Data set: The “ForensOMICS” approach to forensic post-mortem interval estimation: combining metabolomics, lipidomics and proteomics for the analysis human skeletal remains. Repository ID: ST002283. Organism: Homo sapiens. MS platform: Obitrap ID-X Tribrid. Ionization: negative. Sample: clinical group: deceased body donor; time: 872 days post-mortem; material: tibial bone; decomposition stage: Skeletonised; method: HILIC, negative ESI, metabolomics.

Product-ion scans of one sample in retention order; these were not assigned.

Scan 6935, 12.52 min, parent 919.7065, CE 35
50-100%	742.607
20-50%	874.703
5-20%	741.604
0-5%	609.508, 610.509

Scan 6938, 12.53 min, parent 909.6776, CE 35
50-100%	205.816, 227.940, 239.802, 271.258, 455.819

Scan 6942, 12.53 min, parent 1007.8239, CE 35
50-100%	943.784
20-50%	107.008, 193.148, 205.220, 240.064, 240.882, 272.882, 989.872
5-20%	107.003

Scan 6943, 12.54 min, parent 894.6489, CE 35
50-100%	146.137, 151.169, 349.821, 493.451, 524.530, 629.748
20-50%	92.082

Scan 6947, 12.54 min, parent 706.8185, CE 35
50-100%	174.956, 304.914, 434.872
20-50%	90.927, 106.975, 477.048, 502.859, 652.790

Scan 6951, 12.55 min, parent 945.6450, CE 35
50-100%	112.985, 524.591, 605.105
20-50%	106.938, 130.917, 151.899

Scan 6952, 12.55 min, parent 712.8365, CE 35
50-100%	174.957, 304.915
20-50%	440.890
5-20%	173.841, 269.128, 290.945, 372.902, 394.350, 690.003

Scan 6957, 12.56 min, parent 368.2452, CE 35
50-100%	224.076, 296.097, 324.091
20-50%	81.080, 87.037, 158.074, 199.044, 253.761

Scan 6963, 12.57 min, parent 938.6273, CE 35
50-100%	892.624
5-20%	155.808, 244.098, 285.022, 285.230, 457.217, 544.208, 708.695, 760.527
0-5%	99.045

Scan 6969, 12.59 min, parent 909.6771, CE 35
50-100%	106.978, 160.845, 232.198, 247.114, 260.961, 348.310, 399.274, 903.326

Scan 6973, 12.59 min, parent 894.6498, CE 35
50-100%	106.958, 109.923, 119.045, 155.084, 248.121, 326.048, 338.960, 344.089, 551.707, 578.364

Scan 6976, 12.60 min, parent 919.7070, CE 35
50-100%	742.606, 874.702
20-50%	741.604
0-5%	610.509, 628.519

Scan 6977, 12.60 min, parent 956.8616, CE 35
50-100%	281.247, 910.647
20-50%	365.342, 778.541
5-20%	151.877, 203.062, 237.974, 261.857, 318.229, 331.761, 409.349, 529.156, 820.581, 852.022

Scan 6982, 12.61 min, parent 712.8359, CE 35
50-100%	174.956, 304.915
20-50%	106.923
5-20%	105.853, 146.961, 218.891, 230.289, 330.290, 362.780, 372.902, 440.888, 613.474

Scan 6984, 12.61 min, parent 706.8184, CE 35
50-100%	174.956, 304.914, 434.873
20-50%	173.002, 201.882, 249.145, 449.839, 469.800, 499.055, 502.865, 522.430
5-20%	107.006

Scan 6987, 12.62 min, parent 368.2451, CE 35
50-100%	324.092
20-50%	62.059, 71.967, 123.909, 224.076, 283.893, 339.358

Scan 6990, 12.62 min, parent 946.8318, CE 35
50-100%	112.985
20-50%	147.007, 392.043, 403.827, 689.138
5-20%	129.880

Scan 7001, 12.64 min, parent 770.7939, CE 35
50-100%	172.861, 174.955, 301.229, 304.913, 306.723, 312.114, 316.331, 341.951, 430.860, 448.718, 498.851, 533.137, 649.569, 730.551
20-50%	99.877, 101.990, 211.939

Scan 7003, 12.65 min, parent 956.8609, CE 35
50-100%	281.247
20-50%	910.648
5-20%	116.030, 133.860, 245.135, 360.056, 413.960, 764.043, 778.543, 820.589, 899.533

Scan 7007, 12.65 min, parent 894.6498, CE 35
50-100%	147.094, 203.890, 297.806, 391.850, 397.925, 606.746
20-50%	92.916

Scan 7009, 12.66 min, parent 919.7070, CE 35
50-100%	742.607
20-50%	741.604, 874.702
0-5%	610.510, 760.621

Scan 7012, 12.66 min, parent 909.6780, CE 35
50-100%	109.004, 145.981, 151.993, 369.217, 432.385, 470.000, 497.883
20-50%	95.028, 115.866

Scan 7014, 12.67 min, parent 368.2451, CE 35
50-100%	224.076, 296.096, 324.092
20-50%	71.016, 115.072, 121.145, 182.226

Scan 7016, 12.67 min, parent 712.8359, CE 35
50-100%	174.956, 304.915
20-50%	372.902, 440.889
5-20%	106.947, 126.953, 146.961, 197.763, 246.947, 260.092, 351.298, 541.505, 706.083

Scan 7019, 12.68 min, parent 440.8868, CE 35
50-100%	174.955, 304.913
20-50%	146.960
0-5%	70.073, 106.936, 142.936, 228.170, 276.918, 305.843, 339.401

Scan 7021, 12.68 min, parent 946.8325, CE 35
50-100%	112.985
20-50%	106.936, 138.977, 148.196, 198.985, 409.222, 506.271, 618.558
5-20%	98.046, 110.072

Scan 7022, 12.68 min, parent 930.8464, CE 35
50-100%	281.247
20-50%	283.947, 574.059
5-20%	116.036, 145.192, 155.836, 169.110, 221.911, 231.176, 363.280, 394.103, 421.198

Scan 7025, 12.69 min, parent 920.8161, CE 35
50-100%	742.607
20-50%	741.605, 874.703
0-5%	610.509

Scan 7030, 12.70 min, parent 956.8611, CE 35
50-100%	281.247, 910.645
20-50%	778.547
5-20%	100.871, 101.929, 105.971, 106.883, 118.098, 140.078, 162.114, 237.912, 476.902, 850.218

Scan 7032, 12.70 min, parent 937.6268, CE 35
50-100%	892.622
5-20%	170.792, 359.039, 398.307, 399.456, 447.903, 731.555, 743.513, 760.525, 786.299
0-5%	107.900, 109.019, 124.949, 180.017

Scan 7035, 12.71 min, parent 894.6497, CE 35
50-100%	678.075, 849.573
20-50%	106.930, 124.028, 155.047, 189.232, 202.995, 237.978, 334.672, 342.130, 386.849, 499.517, 552.938, 629.838

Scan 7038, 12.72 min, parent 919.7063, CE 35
50-100%	742.607
20-50%	741.605, 874.703
0-5%	610.509

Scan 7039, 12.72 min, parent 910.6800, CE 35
50-100%	114.984, 129.849, 158.901, 223.772, 420.156, 699.919, 890.021
20-50%	95.086

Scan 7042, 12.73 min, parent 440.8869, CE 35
50-100%	174.955, 304.913
20-50%	146.961
0-5%	77.043, 116.022, 142.002, 153.202, 190.019, 194.914, 221.795, 338.693, 353.742, 433.381

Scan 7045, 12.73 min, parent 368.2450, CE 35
50-100%	296.097, 324.092
20-50%	90.910, 97.884, 118.903, 147.159, 154.051, 156.997, 204.805, 224.076, 236.033

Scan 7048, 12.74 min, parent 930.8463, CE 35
50-100%	163.998, 281.247, 383.667, 385.180, 577.887
20-50%	102.034, 109.864, 112.984, 139.186, 169.136, 236.153, 322.801, 502.503

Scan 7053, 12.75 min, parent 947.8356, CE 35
50-100%	112.985, 186.841, 618.508, 769.636
20-50%	95.106, 97.978, 109.015, 133.027, 172.092, 188.196, 198.808

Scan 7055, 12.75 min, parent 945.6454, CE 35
50-100%	112.985
20-50%	118.132, 205.877, 356.308, 422.670, 428.320, 454.841, 509.067, 750.836, 799.071
5-20%	104.089

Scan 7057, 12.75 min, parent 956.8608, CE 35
50-100%	910.646
20-50%	279.231, 281.248, 320.054, 394.132, 439.085, 451.807, 542.093, 575.597, 778.547, 950.411

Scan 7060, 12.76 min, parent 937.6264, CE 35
50-100%	892.622
5-20%	128.141, 216.139, 244.139, 281.968, 288.127, 320.352, 339.089, 370.677, 760.530, 918.651

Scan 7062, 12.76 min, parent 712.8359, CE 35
50-100%	174.956, 304.915
20-50%	372.902, 440.888
5-20%	105.111, 107.015, 109.099, 120.950, 150.193, 234.925, 691.388

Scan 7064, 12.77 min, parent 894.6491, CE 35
50-100%	100.850, 122.124, 152.998, 219.944, 249.276, 365.663, 729.911

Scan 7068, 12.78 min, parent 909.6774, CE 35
50-100%	95.099, 102.857, 116.940, 119.953, 132.150, 136.986, 143.919, 243.750, 304.913, 568.675, 572.135, 743.569, 743.647, 786.229, 846.149
20-50%	103.888, 104.085

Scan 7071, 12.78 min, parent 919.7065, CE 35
50-100%	743.606
20-50%	742.606, 875.701
5-20%	741.603
0-5%	352.884, 522.935, 588.204, 676.459, 761.615, 845.195

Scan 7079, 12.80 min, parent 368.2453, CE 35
50-100%	296.096, 324.091
20-50%	67.000, 97.876, 107.047, 125.013, 176.916, 183.144, 214.960, 224.076

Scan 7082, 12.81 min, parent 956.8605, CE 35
50-100%	281.247, 910.646
20-50%	190.018, 212.115, 223.035, 255.138, 279.230, 332.294, 338.825, 379.063, 490.335, 523.857, 681.958
5-20%	108.922, 120.002, 150.997

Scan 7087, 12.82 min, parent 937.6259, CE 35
50-100%	892.623
5-20%	121.925, 134.095, 142.833, 146.915, 180.184, 338.928, 352.075, 380.807, 390.799, 438.330, 739.741, 760.526
0-5%	96.029, 101.943, 110.941, 118.961

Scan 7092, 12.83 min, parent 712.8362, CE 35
50-100%	174.956, 304.915
20-50%	372.901, 440.889
5-20%	106.922, 106.926, 133.847, 140.846, 149.880, 167.064, 196.238, 206.856, 214.756, 239.806, 329.747, 409.987, 627.071

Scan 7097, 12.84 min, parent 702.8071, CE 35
50-100%	164.927, 174.956, 294.885, 304.915
20-50%	93.923, 106.114, 168.081, 174.976, 238.116, 424.210, 430.859, 491.790, 657.762

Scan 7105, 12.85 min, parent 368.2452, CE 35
50-100%	324.092
20-50%	199.045, 201.235, 292.769, 296.097, 313.013

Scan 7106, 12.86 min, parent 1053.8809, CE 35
50-100%	1053.881
5-20%	106.940, 111.982, 127.091, 128.158, 131.146, 136.881, 194.019, 240.067, 243.292, 310.083, 326.339, 327.887, 329.344, 340.050, 406.367, 406.929, 695.350, 749.705, 790.816, 962.464

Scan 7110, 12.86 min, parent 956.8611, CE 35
50-100%	281.247, 910.644
20-50%	124.969, 148.099, 157.116, 229.830, 353.725, 356.307, 365.344, 531.482, 534.325, 552.946, 814.638

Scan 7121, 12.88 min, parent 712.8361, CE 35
50-100%	174.956, 304.914
20-50%	372.901, 440.890
5-20%	85.015, 124.920, 329.352, 356.415, 393.304, 524.876, 696.510

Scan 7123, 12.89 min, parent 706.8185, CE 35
50-100%	174.956, 304.915, 434.870
20-50%	108.075, 122.848, 157.910, 217.772, 452.385, 502.861, 689.654

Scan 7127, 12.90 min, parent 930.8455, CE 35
50-100%	158.170, 203.766, 242.945, 253.215, 266.708, 281.245, 390.391, 440.453, 645.236
20-50%	104.989

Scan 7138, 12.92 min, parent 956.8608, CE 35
50-100%	281.247, 340.661, 342.077, 441.795, 696.445, 858.588, 910.648
20-50%	123.869, 124.057, 132.072, 143.096, 164.156, 179.048, 189.940, 197.846, 253.733, 328.951, 366.186

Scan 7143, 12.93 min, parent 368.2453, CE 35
50-100%	224.076, 284.154, 324.092
20-50%	85.866, 146.854

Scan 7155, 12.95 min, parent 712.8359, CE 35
50-100%	174.956, 304.914
20-50%	372.901, 440.889
5-20%	102.969, 141.180, 203.131, 710.774

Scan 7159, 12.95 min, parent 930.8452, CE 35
50-100%	106.971, 148.166, 165.999, 182.792, 194.230, 234.815, 246.115, 389.324, 752.793
20-50%	95.966

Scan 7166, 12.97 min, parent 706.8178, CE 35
50-100%	174.956, 304.915, 434.871
20-50%	264.216, 514.327, 644.842
5-20%	120.082

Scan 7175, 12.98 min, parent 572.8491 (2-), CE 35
50-100%	164.926, 173.405, 232.914, 368.888
20-50%	173.414, 174.955, 242.942, 300.901
5-20%	116.005, 116.888, 144.083, 149.420, 151.126, 184.158, 186.939, 313.787, 324.249, 378.916, 436.873, 480.298, 710.638, 1069.917

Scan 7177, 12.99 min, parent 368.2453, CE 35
50-100%	224.076, 324.092
20-50%	85.897, 115.129, 134.909

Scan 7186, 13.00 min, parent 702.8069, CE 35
50-100%	174.956, 304.915
20-50%	106.959, 164.927, 188.981, 261.146, 264.951, 294.886, 317.179, 345.034, 384.910, 498.852, 536.017, 553.184, 611.696
